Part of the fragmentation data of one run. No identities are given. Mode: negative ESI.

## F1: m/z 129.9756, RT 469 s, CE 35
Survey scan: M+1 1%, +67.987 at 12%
61.988 100

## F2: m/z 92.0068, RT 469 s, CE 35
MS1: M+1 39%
50.508 71
54.002 68
60.406 100
63.426 74
66.072 66
66.639 83
67.523 66
68.621 70
78.145 67
81.438 84
83.386 76

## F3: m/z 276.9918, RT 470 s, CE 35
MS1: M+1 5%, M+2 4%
61.988 15
91.883 5
115.038 5
192.989 100
221.792 4
242.036 6
242.138 5
252.307 4

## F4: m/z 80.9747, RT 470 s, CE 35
50.132 74
50.519 76
51.982 82
52.706 79
54.059 77
62.232 92
62.521 100

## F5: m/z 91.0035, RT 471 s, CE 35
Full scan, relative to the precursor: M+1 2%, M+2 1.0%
58.305 83
59.194 82
71.030 100
72.029 81

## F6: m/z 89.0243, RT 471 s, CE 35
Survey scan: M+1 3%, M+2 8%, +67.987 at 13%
50.270 16
57.017 14
63.119 15
65.562 16
78.552 14
80.972 15
89.024 100

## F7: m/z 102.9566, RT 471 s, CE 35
51.981 99
57.158 91
75.170 94
77.535 93
91.770 100

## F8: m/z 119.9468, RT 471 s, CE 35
61.988 100
77.277 5
80.166 6
84.631 6
86.747 6
95.320 5
95.825 6

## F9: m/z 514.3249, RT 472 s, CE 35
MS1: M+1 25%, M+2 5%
61.988 100
146.961 7
174.956 55
242.943 12
310.932 6
353.321 4

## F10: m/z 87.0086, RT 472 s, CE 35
71.570 75
74.166 83
74.297 82
75.460 87
78.523 82
79.140 100
79.196 80

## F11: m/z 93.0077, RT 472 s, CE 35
58.037 87
76.958 100
85.081 94
85.117 74

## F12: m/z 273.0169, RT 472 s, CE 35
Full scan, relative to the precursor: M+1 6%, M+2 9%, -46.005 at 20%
59.947 32
61.988 66
64.048 32
107.128 31
128.996 51
149.002 51
155.830 39
169.007 100
264.123 44

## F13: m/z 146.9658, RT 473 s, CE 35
61.988 100

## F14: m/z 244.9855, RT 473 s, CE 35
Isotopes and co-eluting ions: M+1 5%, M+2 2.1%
66.021 4
68.995 14
145.004 4
156.954 4
169.842 5
180.989 100
197.088 5
240.178 5

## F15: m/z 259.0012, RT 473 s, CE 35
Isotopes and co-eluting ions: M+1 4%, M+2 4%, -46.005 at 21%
50.071 12
58.959 16
61.988 36
102.948 95
136.156 13
146.938 47
152.835 13
154.992 100
158.921 11
174.998 87
199.011 12
234.961 11
254.756 13

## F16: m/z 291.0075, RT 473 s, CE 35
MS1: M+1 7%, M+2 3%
116.995 34
166.992 75
180.989 9
186.998 100
193.928 8
198.794 9
207.005 30
218.795 9
227.011 11
250.994 12
271.813 10

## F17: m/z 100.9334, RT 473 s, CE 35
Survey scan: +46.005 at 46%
56.648 92
58.713 100
66.887 99
67.677 81
90.115 88
94.471 90

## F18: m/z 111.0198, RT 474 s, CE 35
63.075 78
65.477 86
78.959 100
79.957 90

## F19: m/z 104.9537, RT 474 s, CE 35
50.699 91
50.805 91
53.173 89
60.659 100
65.469 97
72.000 93
77.879 82
84.631 92
90.954 91

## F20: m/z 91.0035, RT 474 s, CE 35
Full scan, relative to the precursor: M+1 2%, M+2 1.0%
52.170 98
61.816 81
62.698 74
64.371 74
67.077 79
72.624 87
78.318 100
85.097 81
85.466 86

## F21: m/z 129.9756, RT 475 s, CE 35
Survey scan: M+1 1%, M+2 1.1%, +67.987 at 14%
61.988 100

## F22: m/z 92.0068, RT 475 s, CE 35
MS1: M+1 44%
50.536 86
51.649 74
57.895 85
70.933 73
78.007 82
84.405 83
90.365 100

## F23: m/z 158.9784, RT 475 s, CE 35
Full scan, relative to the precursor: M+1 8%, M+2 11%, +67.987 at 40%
54.930 11
68.995 26
79.064 10
86.993 20
88.946 8
102.988 100
103.027 9
103.065 10
109.994 8
130.983 69
131.903 11
141.963 9
142.975 9

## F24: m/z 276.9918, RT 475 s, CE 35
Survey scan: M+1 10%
61.988 8
90.933 4
91.019 4
144.076 5
192.989 100

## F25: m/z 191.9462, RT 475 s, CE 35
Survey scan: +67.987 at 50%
51.703 8
56.534 9
61.988 100
68.892 8
76.499 11
81.293 11
91.728 9
92.092 9
127.338 10
164.290 12
183.746 9

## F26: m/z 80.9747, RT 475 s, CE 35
57.021 85
64.454 98
64.534 89
69.206 83
71.002 90
78.358 100

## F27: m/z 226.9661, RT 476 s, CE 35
61.988 12
92.995 71
102.988 44
116.995 17
130.983 100
142.992 79
158.978 57
161.992 12
162.998 40

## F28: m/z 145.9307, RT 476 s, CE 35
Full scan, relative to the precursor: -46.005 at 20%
52.941 19
54.017 19
61.988 100
112.118 18
140.934 21

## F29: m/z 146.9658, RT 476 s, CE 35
61.988 100

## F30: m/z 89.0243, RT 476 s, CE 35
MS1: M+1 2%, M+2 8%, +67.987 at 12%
50.917 12
59.978 14
67.914 12
87.008 13
89.024 100

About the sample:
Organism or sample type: Vibrio cholerae
MS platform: Thermo Fusion Orbitrap
Method: rp neg
Material: bacterial cells
Strain: N16961 background
Sample: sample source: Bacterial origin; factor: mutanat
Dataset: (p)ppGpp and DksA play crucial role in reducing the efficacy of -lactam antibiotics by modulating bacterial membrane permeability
